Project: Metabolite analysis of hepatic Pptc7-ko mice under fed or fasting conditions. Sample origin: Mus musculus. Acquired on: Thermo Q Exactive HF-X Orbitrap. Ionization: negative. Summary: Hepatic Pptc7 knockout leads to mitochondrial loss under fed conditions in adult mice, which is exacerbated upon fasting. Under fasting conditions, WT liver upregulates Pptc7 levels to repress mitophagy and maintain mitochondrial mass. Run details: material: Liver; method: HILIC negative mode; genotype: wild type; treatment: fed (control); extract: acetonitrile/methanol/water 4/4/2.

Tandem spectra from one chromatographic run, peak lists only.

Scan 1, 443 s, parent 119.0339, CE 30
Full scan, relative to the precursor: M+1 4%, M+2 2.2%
strong (>30%): 74.079 79.956 109.105 114.893

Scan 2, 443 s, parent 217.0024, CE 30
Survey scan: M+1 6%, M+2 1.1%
strong (>30%): 59.013 174.992 217.003
weak (<5%): 173.012

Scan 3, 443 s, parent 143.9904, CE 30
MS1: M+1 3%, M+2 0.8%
strong (>30%): 61.987 74.024
medium (5-30%): 100.076
weak (<5%): 125.990 130.015 138.172

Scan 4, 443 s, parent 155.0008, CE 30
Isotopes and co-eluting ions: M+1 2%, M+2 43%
strong (>30%): 59.013
weak (<5%): 58.983 59.041

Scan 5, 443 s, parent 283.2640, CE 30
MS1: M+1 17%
strong (>30%): 283.264
medium (5-30%): 201.025
weak (<5%): 59.013 157.035

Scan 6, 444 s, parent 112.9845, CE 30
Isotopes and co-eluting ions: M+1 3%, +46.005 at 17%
strong (>30%): 68.995
medium (5-30%): 112.984
weak (<5%): 68.957 85.028

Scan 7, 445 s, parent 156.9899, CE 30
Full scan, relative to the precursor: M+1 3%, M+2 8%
strong (>30%): 59.013
weak (<5%): 112.921

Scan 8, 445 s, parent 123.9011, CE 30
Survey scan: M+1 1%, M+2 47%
strong (>30%): 123.901
medium (5-30%): 94.980
weak (<5%): 79.956 106.980

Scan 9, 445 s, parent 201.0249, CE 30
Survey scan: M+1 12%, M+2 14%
strong (>30%): 59.013 201.025
medium (5-30%): 157.035
weak (<5%): 159.014

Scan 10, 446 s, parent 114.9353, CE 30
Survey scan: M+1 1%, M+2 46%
strong (>30%): 114.935
weak (<5%): 71.049

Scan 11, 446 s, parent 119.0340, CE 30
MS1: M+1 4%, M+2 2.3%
strong (>30%): 52.283 53.774 61.987 63.150 63.498 66.149 77.568 77.604 79.956 92.192

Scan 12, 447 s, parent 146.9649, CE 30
strong (>30%): 61.987
medium (5-30%): 57.975
weak (<5%): 51.996 61.955 69.035 103.015

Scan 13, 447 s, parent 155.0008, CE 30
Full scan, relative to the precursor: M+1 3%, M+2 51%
strong (>30%): 59.013

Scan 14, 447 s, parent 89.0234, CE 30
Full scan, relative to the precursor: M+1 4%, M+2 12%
strong (>30%): 89.023
weak (<5%): 62.002 71.013 87.008

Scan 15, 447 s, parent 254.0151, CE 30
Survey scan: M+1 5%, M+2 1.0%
strong (>30%): 61.987
weak (<5%): 61.956

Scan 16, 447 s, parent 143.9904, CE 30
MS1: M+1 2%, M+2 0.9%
strong (>30%): 61.987 74.024
weak (<5%): 64.059 80.912 100.076

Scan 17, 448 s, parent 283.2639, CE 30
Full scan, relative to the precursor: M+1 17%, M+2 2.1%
strong (>30%): 283.264
medium (5-30%): 59.013 201.025
weak (<5%): 61.987 157.035 222.959

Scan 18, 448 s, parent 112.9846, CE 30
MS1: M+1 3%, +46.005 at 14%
strong (>30%): 68.995
medium (5-30%): 112.984
weak (<5%): 68.958 85.028

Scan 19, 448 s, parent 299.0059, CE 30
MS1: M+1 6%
strong (>30%): 217.003
medium (5-30%): 59.013 174.992
weak (<5%): 124.990 201.025

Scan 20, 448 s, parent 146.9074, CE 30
strong (>30%): 61.987
medium (5-30%): 57.975 146.907
weak (<5%): 61.956 62.018 64.964

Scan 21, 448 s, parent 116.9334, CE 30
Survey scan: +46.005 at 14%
strong (>30%): 116.933
weak (<5%): 71.049 73.028 90.009 90.017 99.925

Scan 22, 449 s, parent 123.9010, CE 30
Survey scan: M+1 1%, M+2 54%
strong (>30%): 123.901
weak (<5%): 79.956

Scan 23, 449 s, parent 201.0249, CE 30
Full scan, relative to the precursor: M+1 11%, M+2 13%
strong (>30%): 59.013
medium (5-30%): 157.035 201.025
weak (<5%): 58.983 159.014

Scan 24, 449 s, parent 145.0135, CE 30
strong (>30%): 64.929 71.013 74.024 85.883 101.071 115.003 145.013

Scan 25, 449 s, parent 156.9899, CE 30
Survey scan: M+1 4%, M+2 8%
strong (>30%): 59.013
weak (<5%): 112.921

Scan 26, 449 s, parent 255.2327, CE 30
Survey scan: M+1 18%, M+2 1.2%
strong (>30%): 255.233
medium (5-30%): 61.987
weak (<5%): 62.984 80.916 154.946 172.957 236.938

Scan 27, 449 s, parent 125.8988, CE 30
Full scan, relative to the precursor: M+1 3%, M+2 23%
strong (>30%): 125.899
weak (<5%): 125.993

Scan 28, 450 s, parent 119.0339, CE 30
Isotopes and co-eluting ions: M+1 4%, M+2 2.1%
strong (>30%): 61.987 66.923 79.956 89.972 94.029 107.087

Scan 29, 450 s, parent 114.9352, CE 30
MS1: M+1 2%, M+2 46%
strong (>30%): 114.935
weak (<5%): 114.959 115.029

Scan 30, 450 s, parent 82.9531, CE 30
strong (>30%): 82.953
weak (<5%): 55.018 66.958

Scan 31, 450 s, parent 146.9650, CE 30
strong (>30%): 61.987
medium (5-30%): 57.975
weak (<5%): 51.954 85.884

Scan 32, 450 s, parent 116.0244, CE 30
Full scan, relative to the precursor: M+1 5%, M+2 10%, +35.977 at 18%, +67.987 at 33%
strong (>30%): 116.024
medium (5-30%): 89.013
weak (<5%): 65.013

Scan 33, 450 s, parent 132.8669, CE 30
strong (>30%): 132.867
weak (<5%): 132.928 133.040 133.050

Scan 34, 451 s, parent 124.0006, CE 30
strong (>30%): 123.901
weak (<5%): 123.927 123.987

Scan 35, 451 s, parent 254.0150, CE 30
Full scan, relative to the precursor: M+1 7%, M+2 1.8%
strong (>30%): 61.987
weak (<5%): 61.956

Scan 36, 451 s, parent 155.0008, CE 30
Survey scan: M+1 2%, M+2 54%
strong (>30%): 59.013
weak (<5%): 57.975

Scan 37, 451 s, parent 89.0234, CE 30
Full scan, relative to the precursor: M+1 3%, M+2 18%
strong (>30%): 89.023
weak (<5%): 58.051 62.002 71.013 87.008

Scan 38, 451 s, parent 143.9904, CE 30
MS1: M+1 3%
strong (>30%): 61.987
medium (5-30%): 72.016 74.024 125.990
weak (<5%): 71.013

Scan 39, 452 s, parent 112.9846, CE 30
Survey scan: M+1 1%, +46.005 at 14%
strong (>30%): 68.995
medium (5-30%): 112.984
weak (<5%): 68.957 69.031

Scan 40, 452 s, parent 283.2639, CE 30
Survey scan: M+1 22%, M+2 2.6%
strong (>30%): 283.264
medium (5-30%): 59.013 201.025
weak (<5%): 61.987 157.035

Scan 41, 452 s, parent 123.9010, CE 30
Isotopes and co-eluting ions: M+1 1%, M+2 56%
strong (>30%): 123.901
weak (<5%): 123.812 123.987

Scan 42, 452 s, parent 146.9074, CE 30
strong (>30%): 61.987
medium (5-30%): 57.975 146.908
weak (<5%): 61.956 62.018 62.020 63.911 130.992

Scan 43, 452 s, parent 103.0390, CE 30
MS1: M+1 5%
strong (>30%): 59.013 103.039
medium (5-30%): 57.033 73.028
weak (<5%): 60.008

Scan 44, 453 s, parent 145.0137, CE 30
strong (>30%): 71.013 85.888 99.081 132.025 145.014

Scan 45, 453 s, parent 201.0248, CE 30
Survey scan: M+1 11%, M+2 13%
strong (>30%): 59.013
medium (5-30%): 157.035 201.025
weak (<5%): 58.983 159.014

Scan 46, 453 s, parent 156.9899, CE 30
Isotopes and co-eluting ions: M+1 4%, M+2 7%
strong (>30%): 59.013
weak (<5%): 57.975 112.921

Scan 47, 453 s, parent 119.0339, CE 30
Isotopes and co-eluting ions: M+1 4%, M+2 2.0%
strong (>30%): 57.013 61.987 77.101 79.956 94.029

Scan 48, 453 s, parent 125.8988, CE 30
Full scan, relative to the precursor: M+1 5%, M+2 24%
strong (>30%): 125.899
weak (<5%): 125.808 125.993

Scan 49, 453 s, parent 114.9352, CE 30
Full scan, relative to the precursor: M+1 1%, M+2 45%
strong (>30%): 114.935
weak (<5%): 71.049

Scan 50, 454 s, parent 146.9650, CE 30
strong (>30%): 61.987
medium (5-30%): 57.975
weak (<5%): 85.882 143.120

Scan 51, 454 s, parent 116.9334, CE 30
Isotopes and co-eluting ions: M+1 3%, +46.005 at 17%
strong (>30%): 116.933
weak (<5%): 73.028 90.009 90.017 99.925

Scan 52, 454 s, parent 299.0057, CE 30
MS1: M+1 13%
strong (>30%): 217.003
medium (5-30%): 59.013 174.992
weak (<5%): 201.025

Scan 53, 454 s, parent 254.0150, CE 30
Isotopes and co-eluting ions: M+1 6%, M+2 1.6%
strong (>30%): 61.987
weak (<5%): 61.956 142.998

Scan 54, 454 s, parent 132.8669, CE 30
strong (>30%): 132.867
weak (<5%): 132.928 133.040

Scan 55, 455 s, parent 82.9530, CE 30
strong (>30%): 82.953
weak (<5%): 66.958

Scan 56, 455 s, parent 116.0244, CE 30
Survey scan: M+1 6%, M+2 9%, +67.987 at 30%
strong (>30%): 116.024
medium (5-30%): 89.013
weak (<5%): 65.013

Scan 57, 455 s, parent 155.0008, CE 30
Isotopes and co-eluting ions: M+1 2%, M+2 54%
strong (>30%): 59.013
weak (<5%): 57.975 58.983 66.009

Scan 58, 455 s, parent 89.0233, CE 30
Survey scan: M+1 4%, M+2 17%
strong (>30%): 89.023
weak (<5%): 62.003 71.013 87.008

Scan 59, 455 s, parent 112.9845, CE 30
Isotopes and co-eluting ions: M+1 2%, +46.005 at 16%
strong (>30%): 68.995
medium (5-30%): 112.984

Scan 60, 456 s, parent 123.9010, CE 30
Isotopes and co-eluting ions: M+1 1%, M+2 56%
strong (>30%): 123.901
weak (<5%): 123.927 123.987 123.993 124.006

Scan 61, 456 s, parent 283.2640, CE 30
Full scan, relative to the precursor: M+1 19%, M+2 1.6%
strong (>30%): 283.264
medium (5-30%): 59.013 201.025
weak (<5%): 61.987 157.035

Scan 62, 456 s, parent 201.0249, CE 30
strong (>30%): 59.013 201.025
medium (5-30%): 157.035
weak (<5%): 58.983 159.014

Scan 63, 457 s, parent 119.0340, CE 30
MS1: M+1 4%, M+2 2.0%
strong (>30%): 59.013 61.987 111.966

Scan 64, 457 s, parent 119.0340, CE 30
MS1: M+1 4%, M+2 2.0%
strong (>30%): 58.056 61.987 79.956 93.965 94.029 95.907

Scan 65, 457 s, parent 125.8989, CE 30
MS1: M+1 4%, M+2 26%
strong (>30%): 125.899

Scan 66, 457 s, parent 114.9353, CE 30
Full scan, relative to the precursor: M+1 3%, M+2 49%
strong (>30%): 114.935
weak (<5%): 114.856 115.012 115.018 115.029

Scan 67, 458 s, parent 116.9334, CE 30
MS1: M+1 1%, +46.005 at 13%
strong (>30%): 116.933
weak (<5%): 59.013 71.049 73.028 90.009 90.017 99.925

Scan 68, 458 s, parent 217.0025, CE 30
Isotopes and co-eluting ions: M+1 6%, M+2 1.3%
strong (>30%): 59.013 174.992 217.003
weak (<5%): 58.983 116.933 173.012

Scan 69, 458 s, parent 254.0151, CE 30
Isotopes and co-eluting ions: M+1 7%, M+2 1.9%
strong (>30%): 61.987
weak (<5%): 61.956

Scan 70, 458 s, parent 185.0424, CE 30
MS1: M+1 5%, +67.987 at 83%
strong (>30%): 103.039
medium (5-30%): 59.013
weak (<5%): 73.028 123.005 141.091 159.014 185.042

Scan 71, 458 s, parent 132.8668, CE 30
strong (>30%): 132.867
weak (<5%): 132.928 133.040

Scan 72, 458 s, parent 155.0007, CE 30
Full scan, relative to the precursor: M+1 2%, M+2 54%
strong (>30%): 59.013
weak (<5%): 57.975 58.983 66.009

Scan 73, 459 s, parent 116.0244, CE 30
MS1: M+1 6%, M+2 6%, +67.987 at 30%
strong (>30%): 116.024
medium (5-30%): 89.013
weak (<5%): 65.013

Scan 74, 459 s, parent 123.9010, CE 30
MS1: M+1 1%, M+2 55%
strong (>30%): 123.901
weak (<5%): 123.812 123.988
